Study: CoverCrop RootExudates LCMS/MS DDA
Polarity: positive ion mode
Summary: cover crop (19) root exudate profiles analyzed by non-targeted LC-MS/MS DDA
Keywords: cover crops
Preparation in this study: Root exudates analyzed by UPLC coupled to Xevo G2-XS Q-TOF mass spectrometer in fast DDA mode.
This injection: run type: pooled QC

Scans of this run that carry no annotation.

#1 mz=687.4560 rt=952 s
strong (>30%): 111.0856 288.2001 425.1761 484.0720 615.4121 659.3087 666.4191

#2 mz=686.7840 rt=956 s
strong (>30%): 133.0836 149.1325 157.0089 177.1143 233.0655 315.1999 339.9968 400.9509 409.7704 410.2704 430.0696 474.3151 529.5248 541.2931 604.9703 636.8969 660.3971 668.5909 669.2767 670.9556

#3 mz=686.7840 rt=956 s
strong (>30%): 191.1828 261.1528 300.9753 341.0534 372.8832 442.2945 471.8394 476.9166 487.9351 488.1374 519.7424 552.9950 630.1887 645.5587 646.9724 662.9678 668.1437

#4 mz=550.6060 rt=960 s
strong (>30%): 201.1147 250.9433 274.1482 319.0414 416.1000

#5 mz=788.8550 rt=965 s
strong (>30%): 127.0738 137.1109 168.1432 263.2089 313.2505 503.0645 533.9211 619.9244 620.4525 636.9797 703.9297 737.4897 737.5115 743.5897

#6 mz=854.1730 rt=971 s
strong (>30%): 619.9779 854.1772
medium (5-30%): 263.0665 278.9822 391.1572 471.0990 562.7126 583.8858 599.3792 705.4832 709.4686 801.5282 825.5526

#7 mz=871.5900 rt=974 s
strong (>30%): 341.3265 850.5750 871.6030
medium (5-30%): 59.0618 294.9497 411.1479 625.1585 658.9283 696.2009 808.9506 854.6469

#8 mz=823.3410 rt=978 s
strong (>30%): 249.0271 429.1803 499.7354

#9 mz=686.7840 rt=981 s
strong (>30%): 686.7887
medium (5-30%): 165.1639 217.1375 348.9237 528.4951 567.3876 572.9603 604.9575 683.2192

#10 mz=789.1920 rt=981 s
strong (>30%): 789.2002
medium (5-30%): 295.1913 373.1572 401.2429 636.9160 695.1285 720.8359 756.5018 771.4677
weak (<5%): 705.9647

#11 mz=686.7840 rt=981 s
strong (>30%): 686.7922
medium (5-30%): 248.9518 263.1324 413.3168 460.2719 503.0407 559.4761 609.3963 623.1110 659.4106 670.6881

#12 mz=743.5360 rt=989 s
strong (>30%): 743.5338
medium (5-30%): 259.0910 391.9241 472.8348 523.2166 540.9548
weak (<5%): 226.9511 233.9116 379.9145 401.9538 427.0898 488.8802 717.4688

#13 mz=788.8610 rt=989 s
strong (>30%): 788.8701
medium (5-30%): 278.9622 339.0429 364.9426 381.0983 426.1164 439.8851 465.9145 517.0650 523.6645 664.9232 685.1982

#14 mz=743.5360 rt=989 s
strong (>30%): 743.5402
medium (5-30%): 139.0779 347.9552 472.9036 541.9775 591.2515 642.5446 710.4706 718.3679 726.7388 727.3193 730.2526

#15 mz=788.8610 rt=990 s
strong (>30%): 788.8614
medium (5-30%): 381.0811 427.8503 431.9268 483.3603 592.4351 637.8122 638.5193 766.5505 771.5844 772.5378 772.7664

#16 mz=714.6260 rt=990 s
strong (>30%): 198.9667 353.0623 397.1329 512.8410 561.4414 697.2036 699.2247
medium (5-30%): 206.8938 232.8964 442.9100 483.9812 537.3445 655.5679 673.6090

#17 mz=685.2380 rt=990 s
strong (>30%): 200.9619 226.9505 243.9326 243.9434 358.2250 367.9910 413.8967 414.8483 674.6529

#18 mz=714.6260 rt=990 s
strong (>30%): 714.6332
weak (<5%): 226.9538 293.2228 298.9780 308.9877 375.8906 379.9142 383.0966 390.0033 401.1533 449.7423 509.9677 576.2134 614.9553 622.8917

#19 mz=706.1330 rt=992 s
strong (>30%): 706.1406
weak (<5%): 151.1491 243.9396 297.9934 313.9392 357.9268 367.0575 479.1252 586.1014 608.0643 627.1078 679.4142 683.0925 692.8843 697.5573 700.0697

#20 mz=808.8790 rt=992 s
strong (>30%): 549.4277 707.4838 808.8786
medium (5-30%): 226.9517 410.8616 508.3900 555.6900 563.3771 655.8421 742.5038 773.7687 786.7776 792.0251 794.2842 800.0654 802.9404
weak (<5%): 177.0408 385.2126 470.4655 611.0178 726.9500 757.9997 804.2438

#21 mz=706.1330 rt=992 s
strong (>30%): 299.9687 393.4740 495.1627 512.7606 569.9496 583.9167 607.3825 624.9602 641.5045 661.4065 665.4789 669.2613 685.9449

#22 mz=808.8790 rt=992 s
strong (>30%): 414.9622 460.2622 502.3929 548.8145 599.9178 776.5495 786.2370 808.8675
medium (5-30%): 605.8565

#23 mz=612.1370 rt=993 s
strong (>30%): 226.9565 288.9229
medium (5-30%): 90.9773 158.9715 159.9765 220.9334 242.9365 272.9414 272.9517 272.9627 288.9380 408.8515 408.9256 418.8799
weak (<5%): 204.9624 224.9353 272.8937 278.8953 289.9266 304.9158 340.9270 350.8833 354.8922 356.9099 360.8145 424.9138 452.8304 612.1403

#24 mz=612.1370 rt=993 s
strong (>30%): 226.9547 288.9240
medium (5-30%): 90.9773 90.9833 158.9631 158.9692 226.9422 227.9584 272.9453 340.9360 350.8966 390.8043 424.8939 424.9203 436.8845 452.7909 476.8585 496.7607 508.8010 612.1407
weak (<5%): 142.9950 220.9294 254.1926 340.8429 394.7987 411.1966 483.8004 504.7898

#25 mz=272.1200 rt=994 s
strong (>30%): 230.1445
medium (5-30%): 84.0422 84.9591 96.9624 148.0063 148.0860 148.0943 150.0672 167.0071 172.0242 172.0902 172.9360 172.9454 173.1552 186.9217 190.1271 226.1188 231.1350 263.3188
weak (<5%): 93.0705 98.9719 137.9628 169.9037 173.0691 173.0912 213.1306 225.8674 231.1201
